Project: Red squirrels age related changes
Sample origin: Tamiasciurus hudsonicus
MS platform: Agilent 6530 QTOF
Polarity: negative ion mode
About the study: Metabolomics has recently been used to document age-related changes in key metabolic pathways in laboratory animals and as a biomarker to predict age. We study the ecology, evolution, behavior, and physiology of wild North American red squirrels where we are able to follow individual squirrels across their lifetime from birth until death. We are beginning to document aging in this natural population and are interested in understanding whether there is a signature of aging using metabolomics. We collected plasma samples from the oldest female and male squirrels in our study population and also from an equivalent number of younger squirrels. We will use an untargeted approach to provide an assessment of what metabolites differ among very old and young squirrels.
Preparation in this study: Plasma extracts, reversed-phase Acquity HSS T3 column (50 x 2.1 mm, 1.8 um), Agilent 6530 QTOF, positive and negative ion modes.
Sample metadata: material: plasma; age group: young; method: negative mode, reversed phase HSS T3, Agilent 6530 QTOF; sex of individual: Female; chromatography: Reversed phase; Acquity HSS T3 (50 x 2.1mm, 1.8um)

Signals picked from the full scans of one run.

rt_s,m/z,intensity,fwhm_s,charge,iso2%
1581,174.881,1.3e3,15,-,-
1581,860.554,2.0e3,6,-,-
1581,259.872,1.5e3,11,-,-
1581,130.877,1.2e3,18,-,-
1582,230.871,1.9e3,13,-,-
1582,278.875,1.5e3,31,-,-
1582,183.856,1.4e3,11,-,-
1582,583.281,1.2e3,93,-,-
1582,200.858,2.1e3,11,-,-
1583,205.840,2.2e3,38,-,-
1583,885.559,2.1e3,9,-,-
1583,284.878,1.6e3,9,-,-
1583,888.569,1.5e3,86,-,-
1583,833.521,1.6e3,18,-,-
1584,860.540,2.4e3,26,-,-
1584,883.534,1.2e3,25,-,-
1584,887.569,2.7e3,60,-,-
1584,861.549,2.3e3,26,-,-
1584,138.894,2.0e3,8,-,-
1584,802.566,1.2e3,27,1,61
1585,352.918,1.5e3,17,-,-
1586,201.889,1.2e3,3,-,-
1586,812.573,1.8e3,6,1,30
1587,743.607,1.4e3,6,1,-
1587,242.943,1.2e3,66,-,-
1587,716.592,1.1e3,5,1,-
1588,808.600,2.1e3,8,1,-
1588,886.603,2.6e3,9,-,-
1588,192.928,2.5e3,71,-,-
1588,884.630,1.2e3,10,-,-
1589,821.631,5.3e3,8,1,47
1589,102.935,2.7e3,4,-,-
1589,889.615,2.4e3,8,1,49
1589,899.646,6.5e3,8,1,23
1589,788.534,2.5e3,7,1,47
1589,833.518,1.4e3,7,-,-
1590,917.605,2.5e3,8,1,34
1590,830.501,1.7e3,2,-,-
1590,957.603,1.4e3,9,-,-
1590,798.564,6.3e3,7,1,-
